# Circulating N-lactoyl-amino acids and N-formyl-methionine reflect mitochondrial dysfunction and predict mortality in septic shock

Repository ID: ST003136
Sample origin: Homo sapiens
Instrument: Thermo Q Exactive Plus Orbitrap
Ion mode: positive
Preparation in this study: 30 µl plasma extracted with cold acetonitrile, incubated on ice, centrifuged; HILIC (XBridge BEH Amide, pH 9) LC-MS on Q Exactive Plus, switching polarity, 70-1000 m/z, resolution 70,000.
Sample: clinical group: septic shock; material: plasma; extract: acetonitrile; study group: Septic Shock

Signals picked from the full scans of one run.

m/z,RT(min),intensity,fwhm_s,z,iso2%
753.827,5.53,1.7e5,5,-,-
432.851,5.53,1.7e5,14,-,-
209.976,5.53,1.7e5,8,-,-
562.863,5.53,1.7e5,6,-,-
368.926,5.53,1.5e5,5,-,-
637.911,5.53,1.4e5,6,-,-
121.916,5.53,1.2e5,9,-,-
322.920,5.55,1.2e6,6,-,-
404.866,5.55,7.8e5,6,-,-
177.879,5.55,7.7e5,15,-,-
224.943,5.55,5.9e5,7,-,-
136.933,5.55,5.8e5,12,-,-
631.932,5.55,5.6e5,5,-,-
441.958,5.55,5.4e5,7,-,-
234.929,5.55,5.0e5,13,-,-
530.946,5.55,4.7e5,5,-,-
628.922,5.55,4.3e5,6,-,-
178.880,5.55,3.9e5,15,-,-
324.918,5.55,3.4e5,6,-,-
539.935,5.55,3.4e5,6,-,-
726.899,5.55,3.4e5,6,-,-
136.949,5.55,3.2e5,12,-,-
373.007,5.55,3.0e5,5,-,-
306.889,5.55,3.0e5,5,-,-
376.017,5.55,2.9e5,5,-,-
502.842,5.55,2.7e5,7,-,-
366.910,5.55,2.7e5,5,-,-
699.873,5.55,2.3e5,5,-,-
136.923,5.55,2.2e5,13,-,-
660.837,5.55,2.1e5,5,-,-
216.063,5.55,2.0e5,7,-,-
179.877,5.55,1.7e5,12,-,-
657.828,5.55,1.5e5,5,-,-
86.909,5.55,1.5e5,13,-,-
223.931,5.55,1.1e5,5,-,-
362.855,5.55,1.1e5,5,-,-
599.896,5.57,9.4e5,6,1,36
343.921,5.57,8.4e5,6,-,-
435.979,5.57,7.9e5,6,-,-
432.968,5.57,7.5e5,6,-,-
263.954,5.57,7.3e5,7,-,-
415.029,5.57,7.2e5,5,-,-
247.942,5.57,6.0e5,7,-,-
208.986,5.57,5.0e5,6,-,-
697.873,5.57,4.9e5,6,-,-
443.877,5.57,4.9e5,7,-,-
533.956,5.57,4.1e5,5,-,-
336.990,5.57,3.7e5,5,-,-
263.146,5.57,3.5e5,5,-,-
670.944,5.57,3.4e5,5,-,-
189.978,5.57,3.1e5,6,-,-
307.944,5.57,2.9e5,6,-,-
211.985,5.57,2.9e5,5,-,-
434.967,5.57,2.8e5,5,-,-
308.984,5.57,2.4e5,6,-,-
155.041,5.57,2.0e5,5,-,-
96.925,5.57,2.0e5,12,-,-
213.005,5.57,1.9e5,5,-,-
405.921,5.57,1.8e5,5,-,-
601.874,5.57,1.7e5,5,-,-
367.150,5.57,1.6e5,6,-,-
347.898,5.57,1.5e5,7,-,-
639.830,5.57,1.5e5,5,-,-
136.921,5.57,1.5e5,10,-,-
136.954,5.57,1.5e5,12,-,-
443.956,5.57,1.3e5,5,-,-
301.970,5.57,1.2e5,8,-,-
123.920,5.57,1.1e5,14,-,-
541.933,5.57,1.0e5,5,-,-
136.915,5.57,7.5e4,12,-,-
339.058,5.59,1.2e6,6,-,-
171.030,5.59,1.2e6,6,-,-
345.900,5.59,6.7e5,7,-,-
503.917,5.59,4.8e5,7,-,-
222.988,5.59,3.4e5,6,-,-
216.042,5.59,3.3e5,6,-,-
192.014,5.59,3.0e5,7,-,-
541.854,5.59,2.7e5,7,-,-
175.050,5.59,2.5e5,5,-,-
445.875,5.59,2.1e5,5,-,-
114.066,5.61,1.2e6,22,-,-
241.095,5.61,7.4e5,6,-,-
147.076,5.61,3.6e5,8,-,-
130.050,5.61,1.9e5,7,-,-
94.926,5.61,1.9e5,14,-,-
526.772,5.61,1.8e5,12,-,-
79.990,5.61,1.7e5,14,-,-
336.852,5.61,1.6e5,14,-,-
351.068,5.61,1.3e5,5,-,-
396.022,5.63,1.1e6,6,-,-
307.102,5.63,9.0e5,5,-,-
138.919,5.63,6.4e5,16,-,-
203.139,5.63,5.7e5,6,-,-
378.150,5.63,5.7e5,5,-,-
405.078,5.63,4.6e5,3,-,-
190.118,5.63,3.0e5,8,-,-
116.030,5.63,2.8e5,6,-,-
326.030,5.63,2.6e5,5,-,-
300.043,5.63,2.4e5,5,-,-
336.001,5.63,2.2e5,5,-,-
234.840,5.63,2.2e5,7,-,-
363.986,5.63,2.0e5,5,-,-
378.785,5.63,1.8e5,6,-,-
309.100,5.63,1.2e5,5,-,-
122.071,5.63,1.1e5,9,-,-
128.071,5.63,1.0e5,7,-,-
401.867,5.63,1.0e5,7,-,-
203.087,5.64,9.4e5,6,-,-
379.286,5.64,9.2e5,5,-,-
165.131,5.64,8.9e5,3,-,-
208.118,5.64,6.8e5,5,-,-
178.950,5.64,6.6e5,6,-,-
288.075,5.64,4.7e5,6,-,-
201.066,5.64,4.2e5,5,-,-
213.063,5.64,4.1e5,6,-,-
293.954,5.64,3.8e5,5,-,-
118.061,5.64,3.5e5,6,-,-
251.019,5.64,3.1e5,5,-,-
294.095,5.64,2.3e5,6,-,-
332.050,5.64,2.1e5,6,-,-
123.055,5.64,9.1e4,9,-,-
114.055,5.64,7.6e4,8,-,-
175.108,5.66,1.0e6,7,-,-
233.933,5.66,6.1e5,6,-,-
376.787,5.66,3.8e5,6,-,-
414.743,5.66,1.8e5,6,-,-
370.753,5.66,1.8e5,6,-,-
476.743,5.66,1.6e5,6,-,-
235.931,5.66,1.3e5,5,-,-
338.832,5.66,8.3e4,5,-,-
91.054,5.66,7.8e4,6,-,-
83.060,5.68,1.2e6,3,-,-
341.330,5.68,1.0e6,5,-,-
151.144,5.68,7.3e5,5,-,-
260.896,5.68,6.5e5,5,-,-
103.039,5.68,6.0e5,6,-,-
237.180,5.68,3.9e5,5,-,-
170.162,5.70,1.3e6,7,-,-
160.133,5.70,6.0e5,5,-,-
355.011,5.70,5.6e5,6,-,-
124.087,5.70,4.5e5,13,-,-
172.166,5.70,4.5e5,7,-,-
178.086,5.70,3.9e5,5,-,-
85.028,5.70,3.4e5,5,-,-
392.967,5.70,2.9e5,5,-,-
111.148,5.70,2.1e5,7,-,-
116.107,5.70,1.9e5,5,-,-
146.092,5.70,1.5e5,5,-,-
125.071,5.70,1.4e5,14,-,-
130.086,5.70,1.0e5,8,-,-
118.086,5.72,6.3e5,7,-,-
85.089,5.72,5.3e5,6,-,-
204.123,5.72,4.7e5,7,-,-
241.154,5.72,3.0e5,5,-,-
103.088,5.72,2.3e5,5,-,-
132.102,5.72,9.3e4,10,-,-
146.925,5.74,1.1e6,3,-,-
180.003,5.74,9.3e5,3,-,-
122.964,5.74,6.9e5,5,-,-
98.058,5.74,5.1e5,7,-,-
176.040,5.76,1.2e6,6,-,-
165.100,5.76,1.1e6,6,-,-
282.071,5.76,9.0e5,6,-,-
136.048,5.76,8.3e5,6,-,-
214.056,5.76,8.1e5,9,-,-
348.100,5.76,7.7e5,5,-,-
182.058,5.76,7.1e5,5,-,-
137.029,5.76,7.0e5,6,-,-
554.942,5.76,6.5e5,6,-,-
472.939,5.76,5.7e5,6,-,-
501.041,5.76,5.5e5,5,-,-
206.076,5.76,4.5e5,5,-,-
166.084,5.76,4.2e5,6,-,-
347.963,5.76,3.2e5,5,-,-
318.190,5.76,2.5e5,5,-,-
134.019,5.78,1.3e6,6,-,-
275.154,5.78,1.3e6,5,-,-
553.979,5.78,1.2e6,5,-,-
389.973,5.78,1.2e6,5,-,-
532.024,5.78,1.2e6,6,-,-
368.019,5.78,1.2e6,6,-,-
309.977,5.78,1.2e6,5,-,-
244.005,5.78,1.1e6,5,-,-
204.013,5.78,1.0e6,5,-,-
612.984,5.78,9.5e5,9,1,-
694.024,5.78,8.7e5,5,-,-
328.035,5.78,7.8e5,6,-,-
614.027,5.78,7.7e5,5,-,-
471.976,5.78,7.4e5,6,-,-
635.981,5.78,7.0e5,5,-,-
391.980,5.78,6.3e5,5,-,-
776.026,5.78,5.9e5,6,-,-
419.038,5.78,5.7e5,6,-,-
430.104,5.78,5.6e5,7,-,-
288.079,5.78,5.6e5,5,-,-
694.986,5.78,5.3e5,8,-,-
636.945,5.78,5.0e5,6,-,-
799.987,5.78,4.6e5,6,-,-
257.143,5.78,4.5e5,5,-,-
546.955,5.78,4.4e5,10,-,-
298.025,5.78,4.3e5,7,-,-
104.985,5.78,4.0e5,9,-,-
637.987,5.78,4.0e5,5,-,-
370.082,5.78,4.0e5,6,-,-
717.984,5.78,3.8e5,5,-,-
628.477,5.78,3.7e5,6,-,-
718.948,5.78,2.8e5,12,-,-
135.003,5.78,2.8e5,32,-,-
216.022,5.78,2.8e5,5,-,-
301.035,5.78,2.6e5,8,-,-
258.044,5.78,2.4e5,9,-,-
147.003,5.78,2.3e5,6,-,-
722.460,5.78,2.2e5,5,-,-
187.003,5.80,1.1e6,14,-,-
418.988,5.80,8.8e5,31,-,-
575.494,5.80,6.3e5,6,-,-
575.976,5.80,6.0e5,8,-,-
75.444,5.80,5.3e5,7,-,-
696.030,5.80,4.2e5,5,-,-
272.006,5.80,3.8e5,31,-,-
244.954,5.80,3.5e5,29,-,-
628.957,5.80,3.2e5,6,-,-
587.956,5.80,3.2e5,9,-,-
674.955,5.80,2.8e5,5,-,-
800.949,5.80,2.8e5,6,-,-
657.979,5.80,2.3e5,6,-,-
505.472,5.80,2.2e5,5,-,-
80.948,5.80,2.2e5,8,-,-
763.944,5.80,2.1e5,5,-,-
882.954,5.80,1.8e5,6,-,-
650.494,5.82,8.7e5,13,-,-
104.956,5.82,5.6e5,32,-,-
105.004,5.82,4.2e5,13,-,-
268.850,5.82,3.8e5,31,-,-
664.997,5.82,2.9e5,17,-,-
186.910,5.82,2.8e5,31,-,-
879.461,5.82,2.7e5,6,-,-
949.486,5.82,2.5e5,6,-,-
378.062,5.82,2.4e5,7,-,-
350.972,5.82,2.2e5,11,-,-
187.023,5.82,2.2e5,29,-,-
108.249,5.82,1.5e5,9,-,-
336.986,5.84,1.1e6,22,-,-
867.984,5.84,1.0e6,15,-,-
172.980,5.84,1.0e6,31,-,-
703.475,5.84,7.7e5,7,-,-
907.982,5.84,7.3e5,9,-,-
785.479,5.84,7.1e5,8,-,-
228.022,5.84,6.8e5,31,-,-
919.963,5.84,6.4e5,14,-,-
896.001,5.84,6.1e5,6,1,-
732.497,5.84,5.7e5,9,2,-
802.019,5.84,5.7e5,7,-,-
638.011,5.84,5.2e5,9,-,-
826.480,5.84,5.2e5,10,-,-
773.499,5.84,4.7e5,9,-,-
960.963,5.84,4.6e5,18,-,-
989.983,5.84,3.8e5,7,-,-
776.989,5.84,3.4e5,7,-,-
855.500,5.84,3.4e5,9,-,-
814.499,5.84,3.0e5,15,-,-
786.984,5.84,2.8e5,5,-,-
920.462,5.84,2.8e5,8,-,-
87.218,5.84,2.3e5,11,-,-
640.938,5.84,2.3e5,7,-,-
751.962,5.84,2.2e5,6,-,-
824.969,5.84,2.2e5,8,-,-
87.749,5.84,1.9e5,29,-,-
527.490,5.86,1.2e6,13,-,-
825.980,5.86,1.2e6,11,-,-
90.977,5.86,1.2e6,32,-,-
609.492,5.86,1.1e6,8,-,-
267.110,5.86,1.1e6,6,-,-
485.986,5.86,1.0e6,8,-,-
813.999,5.86,1.0e6,8,-,-
184.980,5.86,9.6e5,6,-,-
621.473,5.86,9.6e5,11,-,-
855.000,5.86,8.7e5,9,-,-
162.998,5.86,8.7e5,6,-,-
500.991,5.86,6.8e5,17,-,-
75.444,5.86,6.5e5,10,-,-
720.015,5.86,6.0e5,7,-,-
937.001,5.86,5.3e5,7,-,-
582.994,5.86,4.8e5,10,-,-
266.983,5.86,4.6e5,5,-,-
704.979,5.86,3.8e5,6,-,-
78.106,5.86,3.6e5,7,-,-
84.556,5.86,3.6e5,9,-,-
486.488,5.86,2.8e5,7,-,-
802.519,5.86,2.7e5,8,-,-
226.999,5.86,2.2e5,8,-,-
93.667,5.86,2.1e5,8,-,-
399.926,5.86,2.1e5,8,-,-
351.993,5.86,1.8e5,9,-,-
333.139,5.88,9.3e5,7,-,-
691.495,5.88,7.3e5,15,2,-
128.948,5.88,6.2e5,16,-,-
744.477,5.88,6.0e5,9,-,-
352.145,5.88,2.4e5,7,-,-
722.037,5.88,2.3e5,9,-,-
765.061,5.90,1.1e6,7,-,-
570.011,5.90,9.9e5,5,-,-
207.014,5.90,6.7e5,7,-,-
540.991,5.90,6.4e5,7,-,-
529.010,5.90,5.7e5,7,-,-
847.064,5.90,5.2e5,7,-,-
871.026,5.90,5.0e5,6,-,-
693.017,5.90,4.6e5,6,-,-
929.066,5.90,4.4e5,7,-,-
499.989,5.90,4.3e5,6,-,-
716.977,5.90,3.7e5,6,-,-
603.033,5.90,3.7e5,5,-,-
566.975,5.90,3.0e5,5,-,-
816.019,5.90,1.9e5,6,-,-
868.999,5.90,1.5e5,5,-,-
461.010,5.91,1.3e6,7,-,-
625.016,5.91,1.1e6,7,-,-
707.019,5.91,9.5e5,7,-,-
543.013,5.91,8.6e5,6,-,-
581.992,5.91,7.2e5,7,-,-
441.094,5.91,7.0e5,6,-,-
611.014,5.91,6.7e5,7,-,-
789.022,5.91,6.1e5,6,-,-
459.031,5.91,5.6e5,6,-,-
377.028,5.91,5.6e5,6,-,-
605.100,5.91,5.5e5,5,-,-
253.015,5.91,5.4e5,7,-,-
622.996,5.91,5.0e5,5,-,-
687.103,5.91,5.0e5,6,-,-
663.995,5.91,5.0e5,6,-,-
745.998,5.91,4.8e5,6,1,-
734.018,5.91,4.4e5,6,-,-
359.091,5.91,4.3e5,5,-,-
652.014,5.91,4.1e5,6,-,-
371.020,5.91,4.0e5,7,-,-
552.971,5.91,3.9e5,5,-,-
101.071,5.91,3.7e5,6,-,-
675.976,5.91,3.7e5,5,-,-
593.972,5.91,3.6e5,7,-,-
541.034,5.91,3.1e5,5,-,-
123.053,5.91,2.8e5,6,-,-
705.498,5.91,2.4e5,5,-,-
812.983,5.91,2.1e5,5,-,-
634.974,5.93,3.5e5,6,-,-
415.958,5.93,2.6e5,29,-,-
582.494,5.93,1.8e5,5,-,-
364.046,5.95,7.3e5,10,-,-
528.052,5.95,4.0e5,8,-,-
269.061,5.95,2.1e5,15,-,-
109.060,5.97,1.2e6,7,-,-
282.043,5.97,1.1e6,8,-,-
232.017,5.97,8.5e5,8,-,-
110.071,5.97,6.5e5,12,-,-
257.009,5.97,5.3e5,7,-,-
478.025,5.97,5.0e5,7,-,-
446.049,5.97,4.5e5,9,-,-
396.023,5.97,4.4e5,7,-,-
610.055,5.97,3.9e5,5,-,-
212.100,5.97,3.8e5,5,-,-
422.994,5.97,3.3e5,6,-,-
234.082,5.97,2.9e5,6,-,-
128.946,5.97,2.9e5,25,-,-
253.999,5.97,2.8e5,13,-,-
587.000,5.97,2.4e5,6,-,-
745.623,5.97,2.1e5,30,-,-
268.932,5.97,1.4e5,10,-,-
235.027,5.99,1.1e6,7,-,-
106.050,5.99,6.2e5,8,-,-
481.035,5.99,5.5e5,8,-,-
340.991,5.99,5.2e5,9,-,-
563.038,5.99,4.8e5,6,-,-
241.154,5.99,4.0e5,7,-,-
337.981,5.99,3.9e5,6,-,-
645.041,5.99,2.9e5,8,-,-
560.029,5.99,2.6e5,6,-,-
423.033,6.01,6.9e5,7,-,-
296.066,6.01,6.1e5,5,-,-
399.033,6.01,5.9e5,7,-,-
105.028,6.01,5.5e5,14,-,-
587.039,6.01,5.1e5,7,-,-
281.009,6.01,4.1e5,7,-,-
269.143,6.01,3.4e5,23,-,-
364.992,6.01,2.9e5,8,-,-
446.995,6.01,2.7e5,6,-,-
87.055,6.01,2.3e5,8,-,-
688.958,6.01,1.4e5,12,-,-
109.026,6.03,1.2e6,6,-,-
259.028,6.03,1.2e6,8,-,-
414.108,6.03,1.1e6,6,-,-
332.105,6.03,8.9e5,6,-,-
226.983,6.03,7.1e5,8,-,-
496.111,6.03,4.2e5,6,-,-
505.036,6.03,4.0e5,8,-,-
199.006,6.03,3.6e5,7,-,-
578.114,6.03,2.7e5,5,-,-
125.000,6.03,2.3e5,7,-,-
528.997,6.03,1.6e5,5,-,-
510.951,6.03,1.5e5,8,-,-
239.064,6.05,9.0e5,5,-,-
184.073,6.05,6.6e5,6,-,-
